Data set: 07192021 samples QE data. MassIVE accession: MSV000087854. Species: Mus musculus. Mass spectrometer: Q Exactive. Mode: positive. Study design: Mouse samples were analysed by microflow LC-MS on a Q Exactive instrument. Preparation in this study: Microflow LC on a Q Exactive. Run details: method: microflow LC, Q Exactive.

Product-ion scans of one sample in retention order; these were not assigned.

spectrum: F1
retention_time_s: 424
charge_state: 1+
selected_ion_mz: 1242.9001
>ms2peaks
561.6422 : 0.02
426.3224 : 0.23
373.2745 : 0.59
355.2636 : 1.00
337.2541 : 0.05
319.2438 : 0.05
245.1538 : 0.04
241.1953 : 0.03
227.1446 : 0.03
213.1631 : 0.02
91.8895 : 0.06
END

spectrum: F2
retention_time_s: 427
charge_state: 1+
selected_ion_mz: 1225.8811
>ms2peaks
1106.6198 : 0.07
608.7296 : 0.06
409.1633 : 0.15
373.2745 : 0.48
355.2633 : 1.00
334.2506 : 0.06
213.1639 : 0.09
128.0983 : 0.05
END

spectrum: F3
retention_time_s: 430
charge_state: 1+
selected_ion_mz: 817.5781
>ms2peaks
409.1629 : 0.22
373.2742 : 0.40
355.2638 : 1.00
337.2531 : 0.07
319.2425 : 0.04
245.1545 : 0.05
241.1952 : 0.02
213.1639 : 0.06
199.1478 : 0.04
159.1169 : 0.05
147.1171 : 0.03
145.1012 : 0.04
131.0852 : 0.02
119.0858 : 0.03
107.0860 : 0.03
105.0705 : 0.02
END

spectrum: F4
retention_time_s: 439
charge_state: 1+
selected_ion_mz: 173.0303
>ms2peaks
173.0305 : 0.04
150.0143 : 1.00
132.0037 : 0.43
122.0193 : 0.58
104.0086 : 0.03
99.0034 : 0.09
END

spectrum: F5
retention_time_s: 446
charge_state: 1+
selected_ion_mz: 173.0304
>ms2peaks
173.0301 : 0.04
150.0143 : 1.00
147.0387 : 0.03
138.0332 : 0.03
132.0037 : 0.44
122.0193 : 0.62
104.0086 : 0.02
99.0033 : 0.09
END

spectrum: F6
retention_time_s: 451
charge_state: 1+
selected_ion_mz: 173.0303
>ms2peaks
173.0301 : 0.04
150.0143 : 1.00
145.0359 : 0.02
132.0037 : 0.43
122.0193 : 0.58
104.0088 : 0.03
99.0034 : 0.08
END

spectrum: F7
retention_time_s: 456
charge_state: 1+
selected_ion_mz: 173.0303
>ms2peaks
173.0304 : 0.04
150.0144 : 1.00
132.0037 : 0.41
122.0194 : 0.62
104.0086 : 0.03
99.0034 : 0.09
END

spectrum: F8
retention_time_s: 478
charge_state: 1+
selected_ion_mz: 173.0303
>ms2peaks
173.0302 : 0.04
150.0144 : 1.00
132.0038 : 0.42
122.0194 : 0.56
104.0086 : 0.03
99.0034 : 0.08
END

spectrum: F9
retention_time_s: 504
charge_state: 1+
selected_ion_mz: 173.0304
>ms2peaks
173.0301 : 0.04
150.0144 : 1.00
145.0352 : 0.02
132.0037 : 0.42
122.0194 : 0.57
104.0085 : 0.03
99.0034 : 0.09
END

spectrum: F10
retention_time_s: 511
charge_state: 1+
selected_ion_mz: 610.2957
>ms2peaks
541.3486 : 0.04
366.1135 : 0.04
348.1043 : 0.05
332.1059 : 0.05
306.1280 : 1.00
306.0958 : 0.04
304.1118 : 0.11
288.0790 : 0.07
282.0555 : 0.07
250.0663 : 0.12
104.0707 : 0.04
57.0407 : 0.03
END

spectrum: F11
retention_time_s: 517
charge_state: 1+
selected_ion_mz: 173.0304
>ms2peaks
173.0305 : 0.04
150.0144 : 1.00
145.0356 : 0.02
132.0037 : 0.42
122.0194 : 0.54
104.0087 : 0.02
99.0034 : 0.10
END

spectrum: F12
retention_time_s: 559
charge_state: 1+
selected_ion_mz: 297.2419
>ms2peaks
297.2405 : 1.00
279.2321 : 0.48
261.2216 : 0.09
220.2148 : 0.10
137.1321 : 0.07
135.1168 : 0.07
123.1169 : 0.12
121.1013 : 0.12
109.1013 : 0.26
97.1011 : 0.10
95.0856 : 0.35
93.0698 : 0.09
83.0856 : 0.16
81.0701 : 0.36
71.0858 : 0.10
69.0702 : 0.10
67.0547 : 0.18
57.0704 : 0.14
END

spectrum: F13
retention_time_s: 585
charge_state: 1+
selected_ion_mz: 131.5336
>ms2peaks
116.9721 : 0.05
115.9642 : 0.47
113.9638 : 0.05
111.0203 : 0.12
106.0148 : 0.02
99.0140 : 0.02
97.0096 : 0.52
88.0044 : 1.00
87.0042 : 0.05
78.9991 : 0.04
END

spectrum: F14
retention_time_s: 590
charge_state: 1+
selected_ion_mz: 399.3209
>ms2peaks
336.3275 : 0.51
319.3016 : 0.44
315.3565 : 0.34
315.1574 : 1.00
287.1258 : 0.81
111.0443 : 0.44
109.1015 : 0.71
107.0858 : 0.34
95.0855 : 0.84
83.0491 : 0.35
81.0701 : 0.80
79.8882 : 0.34
71.0860 : 0.45
69.0701 : 0.35
69.0071 : 0.28
67.0545 : 0.31
57.0703 : 0.34
55.0548 : 0.32
END

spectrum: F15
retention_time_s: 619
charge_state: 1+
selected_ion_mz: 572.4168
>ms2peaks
466.7988 : 0.05
311.0151 : 0.05
243.0859 : 0.16
225.0762 : 1.00
207.0659 : 0.16
189.0553 : 0.05
179.0702 : 0.09
161.0611 : 0.06
133.0654 : 0.06
92.0798 : 0.06
69.9125 : 0.04
END

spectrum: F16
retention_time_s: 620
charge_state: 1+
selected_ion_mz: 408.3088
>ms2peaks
266.1731 : 0.13
250.1779 : 0.73
248.1624 : 0.06
236.1625 : 0.08
222.1124 : 0.10
221.1752 : 0.28
220.1679 : 0.04
206.1516 : 0.13
194.1176 : 0.08
192.1361 : 0.12
178.1203 : 0.15
164.1049 : 0.14
150.0891 : 0.14
136.0734 : 0.10
122.0576 : 0.07
108.0421 : 0.08
94.0264 : 0.32
81.0187 : 1.00
END

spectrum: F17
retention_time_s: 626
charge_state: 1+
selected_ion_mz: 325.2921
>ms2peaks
325.2922 : 0.34
284.2950 : 0.36
116.0527 : 0.10
93.0368 : 1.00
75.0264 : 0.53
END

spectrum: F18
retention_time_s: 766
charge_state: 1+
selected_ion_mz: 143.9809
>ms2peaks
120.9650 : 0.17
102.9543 : 0.05
100.0334 : 0.05
91.0279 : 0.15
89.0212 : 0.03
88.0233 : 0.47
80.0160 : 0.10
79.0181 : 1.00
71.0109 : 0.02
70.0129 : 0.23
56.9653 : 0.13
END

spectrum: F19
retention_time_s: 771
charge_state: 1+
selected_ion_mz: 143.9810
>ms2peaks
120.9650 : 0.03
100.0332 : 0.04
91.0279 : 0.15
89.0212 : 0.03
88.0233 : 0.35
82.0228 : 0.02
80.0161 : 0.08
79.0181 : 1.00
71.0109 : 0.03
70.0129 : 0.31
61.0077 : 0.03
56.9653 : 0.14
END

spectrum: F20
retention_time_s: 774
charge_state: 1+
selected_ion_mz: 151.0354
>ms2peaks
151.0356 : 0.05
146.0299 : 0.08
131.9743 : 0.23
128.0194 : 0.88
118.0350 : 0.06
113.9638 : 0.87
112.9670 : 0.08
110.0201 : 0.16
110.0089 : 0.16
105.0033 : 0.14
100.0244 : 0.39
99.0134 : 0.06
98.0137 : 0.14
96.0094 : 0.08
87.0042 : 1.00
82.0141 : 0.07
77.9990 : 0.12
68.9826 : 0.04
END

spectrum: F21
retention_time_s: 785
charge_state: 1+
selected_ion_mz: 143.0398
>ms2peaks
120.0236 : 0.02
88.0232 : 0.14
79.0180 : 1.00
70.0129 : 0.55
61.0077 : 0.06
56.9653 : 0.09
END

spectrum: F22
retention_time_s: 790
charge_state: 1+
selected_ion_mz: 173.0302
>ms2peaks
173.0304 : 0.03
150.0144 : 1.00
149.9406 : 0.04
145.0354 : 0.02
132.0037 : 0.43
131.9298 : 0.02
122.0194 : 0.58
104.0086 : 0.03
99.0034 : 0.09
END

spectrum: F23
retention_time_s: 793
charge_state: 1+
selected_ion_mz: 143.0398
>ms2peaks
120.0236 : 0.05
88.0232 : 0.25
79.0181 : 1.00
70.0129 : 0.41
61.0077 : 0.04
56.9653 : 0.09
END

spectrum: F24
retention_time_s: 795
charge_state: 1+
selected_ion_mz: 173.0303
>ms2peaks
173.0301 : 0.03
150.0143 : 1.00
149.9406 : 0.04
132.0037 : 0.42
131.9300 : 0.03
122.0193 : 0.60
104.0086 : 0.03
99.0033 : 0.08
END

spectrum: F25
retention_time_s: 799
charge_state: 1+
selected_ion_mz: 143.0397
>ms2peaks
120.0237 : 0.07
88.0232 : 0.31
79.0181 : 1.00
70.0129 : 0.34
61.0077 : 0.03
56.9653 : 0.08
END

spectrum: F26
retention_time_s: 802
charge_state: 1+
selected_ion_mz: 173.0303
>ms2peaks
150.0143 : 1.00
149.9406 : 0.04
132.0037 : 0.41
131.9299 : 0.02
122.0193 : 0.58
104.0086 : 0.03
99.0033 : 0.08
END

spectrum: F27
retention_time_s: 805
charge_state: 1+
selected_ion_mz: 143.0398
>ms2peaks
120.0237 : 0.11
102.0131 : 0.02
88.0233 : 0.36
79.0181 : 1.00
70.0129 : 0.28
56.9653 : 0.08
END

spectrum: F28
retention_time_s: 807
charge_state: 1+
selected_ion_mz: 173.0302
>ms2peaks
150.0143 : 1.00
149.9809 : 0.02
149.9407 : 0.05
132.0037 : 0.42
131.9299 : 0.03
122.0193 : 0.60
104.0087 : 0.03
99.0033 : 0.08
END

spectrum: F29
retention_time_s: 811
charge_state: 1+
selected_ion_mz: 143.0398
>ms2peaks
120.0237 : 0.15
102.0130 : 0.03
97.0077 : 0.02
88.0232 : 0.39
79.0181 : 1.00
70.0129 : 0.27
56.9653 : 0.08
END

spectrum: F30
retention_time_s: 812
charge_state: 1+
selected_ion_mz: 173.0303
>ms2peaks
150.0143 : 1.00
149.9813 : 0.02
149.9407 : 0.06
132.0037 : 0.42
131.9300 : 0.03
130.9665 : 0.02
122.0193 : 0.56
104.0086 : 0.03
99.0033 : 0.08
END

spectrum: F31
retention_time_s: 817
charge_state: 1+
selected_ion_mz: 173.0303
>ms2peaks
150.0143 : 1.00
149.9806 : 0.02
149.9404 : 0.06
132.0037 : 0.42
131.9300 : 0.03
122.0193 : 0.58
113.9637 : 0.02
104.0087 : 0.03
99.0033 : 0.09
90.9035 : 0.02
END

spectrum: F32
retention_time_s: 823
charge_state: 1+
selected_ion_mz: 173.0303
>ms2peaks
150.0143 : 1.00
149.9817 : 0.02
149.9407 : 0.08
148.9768 : 0.02
132.0037 : 0.41
131.9300 : 0.04
122.0193 : 0.57
113.9637 : 0.02
104.0086 : 0.03
99.0033 : 0.09
END

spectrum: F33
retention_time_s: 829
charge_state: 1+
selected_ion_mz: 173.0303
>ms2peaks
150.0143 : 1.00
149.9792 : 0.02
149.9406 : 0.08
132.0037 : 0.40
131.9299 : 0.04
122.0193 : 0.59
113.9638 : 0.02
104.0087 : 0.03
99.0033 : 0.09
90.9033 : 0.03
END

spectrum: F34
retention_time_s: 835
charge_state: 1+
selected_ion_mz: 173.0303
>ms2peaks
150.0143 : 1.00
149.9817 : 0.02
149.9408 : 0.07
132.0037 : 0.42
131.9298 : 0.04
122.0193 : 0.59
113.9636 : 0.03
104.0086 : 0.03
99.0033 : 0.08
90.9036 : 0.02
END
